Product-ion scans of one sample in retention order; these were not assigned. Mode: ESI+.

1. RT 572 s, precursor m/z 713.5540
[97.0986,3],[115.1166,3],[132.0961,3],[175.1358,3],[216.9140,3],[235.1321,5],[239.0849,3],[249.1950,3],[262.1154,3],[292.2082,4],[313.2068,4],[314.2778,3],[337.0728,3],[338.0968,3],[365.1263,3],[385.1445,3],[407.2817,4],[409.2938,3],[411.4209,3],[427.3327,3],[455.2372,3],[497.4011,3],[514.3839,4],[541.3687,3],[575.4937,3],[579.4877,4],[642.5258,3],[648.4999,5],[678.3356,4],[709.4722,6],[709.5664,4],[710.4549,7],[710.5566,57],[711.4359,7],[711.5523,21],[713.5525,100].

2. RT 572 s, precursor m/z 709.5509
[115.0789,1],[139.0495,1],[227.1935,2],[279.2336,1],[337.0592,1],[337.1106,2],[338.1200,1],[365.1336,27],[366.1328,7],[367.1270,1],[387.1795,1],[641.5057,1],[706.5282,1],[706.5685,3],[707.4816,2],[707.5558,1],[709.5557,100].

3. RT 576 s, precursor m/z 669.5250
[183.0458,2],[219.2087,3],[245.1518,2],[255.1355,3],[261.1156,3],[275.2056,2],[278.2300,2],[325.1615,3],[325.1976,8],[326.1822,3],[326.2088,2],[343.2076,3],[356.2423,2],[357.1439,3],[365.1351,9],[366.0862,2],[366.1298,2],[368.1567,3],[401.2184,4],[469.3413,2],[521.4716,2],[545.3707,3],[587.3422,2],[599.4191,3],[609.4616,2],[634.4467,3],[664.5935,2],[666.4348,2],[666.5164,5],[666.6032,3],[667.3801,2],[667.4072,3],[667.4683,2],[667.5455,5],[669.5184,100].

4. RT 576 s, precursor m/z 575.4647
[169.0621,7],[257.2256,7],[259.1247,7],[261.0478,8],[261.0807,13],[261.1183,8],[267.2428,12],[281.2428,4],[293.2325,15],[304.2665,14],[317.1411,5],[319.1844,5],[319.2269,24],[320.2098,8],[320.2312,12],[321.1341,7],[321.2292,12],[333.3022,8],[336.0811,11],[337.0335,11],[337.1038,28],[338.1041,9],[365.1349,22],[366.1340,5],[377.2688,2],[415.3589,4],[431.3512,4],[457.1754,8],[463.2875,4],[505.9795,7],[555.4483,6],[572.3836,6],[572.4541,9],[573.4224,8],[575.4686,100].

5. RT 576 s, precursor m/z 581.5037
[97.1082,32],[98.0285,25],[125.1278,42],[139.1455,42],[165.1050,26],[165.1631,37],[179.1433,28],[250.2469,39],[252.2465,21],[263.2000,24],[263.2382,42],[264.2423,41],[267.1223,23],[267.1579,32],[281.2451,100],[283.7515,8],[299.2557,84],[300.2633,40],[303.2220,41],[329.3224,31],[353.2395,27],[365.1266,29],[510.4367,23],[517.0197,33],[537.4834,32],[560.4886,18],[563.4943,65],[564.5394,19],[575.3878,18],[578.4171,16],[578.4515,23],[578.4885,19],[578.6249,22],[579.3072,25],[579.4803,18].

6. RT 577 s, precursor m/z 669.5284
[149.0845,5],[184.8828,4],[217.1978,6],[218.0893,4],[269.2204,4],[291.1771,6],[309.2845,5],[325.1772,9],[337.0607,3],[357.1982,5],[365.0757,5],[365.1394,17],[366.1270,3],[367.1599,6],[371.2618,4],[387.2673,4],[388.1364,7],[423.3365,3],[441.3259,5],[467.3040,5],[473.3250,7],[498.4691,4],[531.2303,4],[600.4606,4],[629.3871,7],[630.3562,5],[630.3967,6],[634.5307,5],[651.4480,6],[663.8836,3],[666.5684,5],[667.3770,7],[667.4529,7],[667.5381,15],[667.6983,4],[669.5238,100].

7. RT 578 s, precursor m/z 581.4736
[125.0649,10],[215.1742,5],[219.2171,8],[233.2224,5],[255.0490,7],[263.2135,5],[281.2478,16],[307.1076,7],[323.2646,8],[327.2305,9],[347.1537,2],[365.1497,6],[376.1901,3],[395.3413,5],[396.3551,8],[411.3588,11],[413.3884,5],[414.6637,3],[477.4329,4],[503.4622,6],[548.6791,3],[578.4871,3],[579.4293,5],[579.4623,13],[581.4766,100].

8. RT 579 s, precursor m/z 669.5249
[189.1656,33],[207.1439,27],[255.2372,39],[271.1463,36],[323.2972,22],[325.1591,30],[325.2060,62],[326.1765,42],[327.1982,33],[343.2261,29],[344.2613,20],[353.3334,25],[365.1400,95],[366.1351,37],[367.0867,38],[367.1290,24],[373.2497,32],[379.1486,24],[383.2361,19],[383.3326,30],[388.2167,26],[411.3571,34],[441.3177,46],[442.3537,25],[487.3517,22],[507.2312,24],[517.3800,25],[543.3117,19],[600.4582,22],[603.5147,20],[626.5161,20],[629.3591,49],[666.5734,29],[667.4811,37],[667.5283,100].

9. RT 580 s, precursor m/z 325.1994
[154.9840,10],[259.8883,6],[262.8348,6],[267.1302,7],[269.1206,8],[280.9447,9],[282.3083,7],[323.1085,11],[325.1986,100].

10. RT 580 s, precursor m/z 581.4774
[129.0873,4],[191.1844,5],[242.8143,1],[248.2435,3],[250.2601,8],[262.2505,12],[264.8201,2],[280.2687,8],[282.2807,6],[284.2637,2],[311.1918,3],[337.0471,3],[337.1070,17],[339.2728,7],[379.2934,5],[411.3717,4],[423.2775,4],[512.2915,5],[529.4369,4],[541.4424,6],[542.0612,2],[542.4215,6],[545.4886,4],[562.4138,3],[562.4868,1],[562.5254,2],[563.5009,6],[564.4429,6],[578.4208,5],[578.4783,6],[579.1894,6],[579.3522,5],[579.4023,2],[579.4860,15],[579.5380,6],[581.4782,100].

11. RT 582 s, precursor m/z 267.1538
[249.0988,16],[265.2171,12],[267.1530,100].

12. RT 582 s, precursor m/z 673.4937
[161.0226,7],[233.1255,7],[256.2220,6],[282.2491,5],[287.1458,6],[305.1450,5],[309.1946,6],[309.2431,6],[321.2382,4],[333.2180,5],[339.1848,7],[365.1416,4],[366.2367,4],[369.2134,5],[403.2547,5],[415.3266,4],[461.0035,4],[481.2142,7],[535.4579,6],[549.1968,5],[558.2977,5],[587.3917,6],[601.8722,8],[603.4095,5],[605.4659,5],[608.9847,4],[629.2570,4],[638.4611,5],[651.4553,4],[669.4014,7],[670.5029,9],[670.7604,8],[671.4625,6],[671.5073,6],[671.5495,6],[673.4999,100].

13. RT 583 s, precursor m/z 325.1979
[120.9876,6],[305.1230,5],[325.1982,100].

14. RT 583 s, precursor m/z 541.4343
[158.9730,25],[217.1298,7],[226.9525,24],[266.1446,9],[276.2609,9],[320.9331,3],[326.0884,4],[337.0937,8],[338.1059,7],[340.0263,8],[346.2352,8],[401.2864,31],[402.2880,9],[497.0039,7],[538.2241,5],[538.4442,12],[539.3295,5],[539.4464,4],[539.4639,9],[541.4346,100].

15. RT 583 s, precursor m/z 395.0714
[158.9481,8],[159.1114,19],[185.1454,16],[198.8672,6],[199.1530,9],[261.0309,14],[301.2855,10],[337.1082,100],[338.0964,13],[339.0875,8],[393.2089,10],[393.3007,34],[393.3562,8].

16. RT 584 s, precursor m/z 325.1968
[158.9463,77],[158.9717,71],[186.9992,60],[236.0710,34],[257.1066,56],[265.2766,82],[269.1286,56],[308.1024,100].

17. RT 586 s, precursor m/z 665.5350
[81.0658,8],[115.0673,9],[122.9749,5],[131.0482,9],[216.9247,14],[219.1611,6],[221.2285,6],[227.1637,7],[233.0826,5],[257.1581,7],[270.9218,9],[276.2094,8],[284.9114,7],[313.0336,8],[317.1859,6],[330.7415,7],[337.0181,6],[337.1005,9],[340.0689,6],[365.1417,6],[366.1389,6],[385.2211,7],[421.3455,9],[439.2286,6],[441.2364,8],[441.3134,16],[445.2387,8],[595.4784,6],[598.9827,8],[604.5040,6],[624.4859,6],[662.3997,10],[663.4405,6],[663.4875,15],[663.5322,6],[665.5291,100].

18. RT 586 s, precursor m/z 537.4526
[212.2305,4],[226.9444,22],[250.2299,11],[261.1130,7],[267.1624,10],[279.2689,5],[311.2490,12],[336.8112,8],[337.0486,8],[337.0914,4],[339.1203,11],[489.8221,7],[530.7958,2],[534.3975,7],[535.4084,7],[535.4520,10],[537.4547,100].

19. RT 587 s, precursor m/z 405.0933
[164.0781,12],[174.0536,13],[335.8681,13],[337.0426,15],[337.1038,100],[338.1017,9],[402.3269,8].

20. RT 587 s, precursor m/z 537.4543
[163.0589,8],[226.1246,8],[245.2336,8],[269.9333,12],[273.8059,10],[301.0789,9],[339.0812,4],[365.1349,11],[366.1472,5],[381.7633,8],[453.7227,11],[489.8025,11],[495.2401,13],[495.3794,9],[497.3922,3],[503.3974,9],[507.7703,8],[530.4648,4],[530.8094,4],[537.4488,100].

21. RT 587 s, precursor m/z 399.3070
[95.0878,27],[261.1034,100],[295.3414,16],[315.1392,10],[337.0983,61],[338.0475,22],[338.0980,48],[342.2126,28],[343.2164,33],[355.0230,18],[397.2926,37].

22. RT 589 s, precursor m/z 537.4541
[165.0730,8],[225.1171,12],[243.9408,10],[330.9989,8],[331.0358,11],[409.0576,11],[461.4140,8],[470.7973,9],[489.7876,9],[496.9503,14],[530.5634,8],[535.3309,7],[535.3881,10],[535.4176,14],[535.4697,43],[537.4481,100].

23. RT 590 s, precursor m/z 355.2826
[158.9601,10],[171.0447,5],[216.9281,13],[217.0767,5],[218.9058,7],[243.0805,6],[353.4096,8],[355.2801,100].

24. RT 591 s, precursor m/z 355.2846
[184.8738,4],[216.9246,7],[218.9173,11],[231.0970,5],[243.1017,4],[267.1568,4],[296.3007,6],[353.1814,4],[353.2513,4],[355.2834,100].

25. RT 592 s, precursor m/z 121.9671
[100.9594,25],[103.9482,4],[121.9688,100].

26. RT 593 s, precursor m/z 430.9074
[90.9795,10],[135.0045,5],[158.9425,8],[158.9626,19],[160.0375,7],[200.9236,5],[226.9499,100],[227.9479,8],[229.0589,10],[261.0878,11],[294.8752,6],[294.9393,6],[362.9149,8],[365.1439,22],[393.2926,9],[413.2477,7],[429.3805,7],[430.9025,4].

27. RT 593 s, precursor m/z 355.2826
[80.9447,10],[216.9098,8],[218.9117,8],[227.9618,9],[286.8893,5],[311.0366,6],[355.2796,100].

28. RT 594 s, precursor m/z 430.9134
[90.9537,8],[90.9776,10],[105.9890,5],[158.9613,25],[174.1257,3],[209.0782,4],[216.9049,4],[226.9544,100],[227.9512,5],[228.9344,6],[294.9348,15],[362.9288,9],[363.9149,5],[365.1435,11],[366.1232,4],[387.9199,5],[429.3200,3].

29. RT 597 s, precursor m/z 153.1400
[97.9689,22],[102.9739,12],[113.9671,14],[116.9438,19],[116.9704,22],[123.9647,17],[125.9698,26],[128.0168,18],[148.0325,15],[153.1390,100].

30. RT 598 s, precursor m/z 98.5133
[87.0057,73],[88.0067,100].

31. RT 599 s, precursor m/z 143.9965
[74.9368,15],[84.9627,17],[101.0980,16],[102.9581,16],[104.0023,17],[114.9493,10],[115.9658,27],[116.9572,18],[116.9736,11],[117.9637,16],[117.9862,15],[119.9631,12],[121.9686,100],[122.0135,78],[125.9511,4],[127.0437,17],[132.9680,50],[133.9743,23],[134.9449,12],[134.9789,9],[135.9780,12].

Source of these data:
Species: Homo sapiens
MS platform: maXis
Preparation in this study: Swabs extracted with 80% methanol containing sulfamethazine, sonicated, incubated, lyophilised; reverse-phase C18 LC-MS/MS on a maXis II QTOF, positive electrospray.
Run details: treatment: decomposition of donor body outdoors; method: reverse phase C18, positive ESI, maXis II; clinical group: deceased; extract: 80% methanol; material: skin swab
Study: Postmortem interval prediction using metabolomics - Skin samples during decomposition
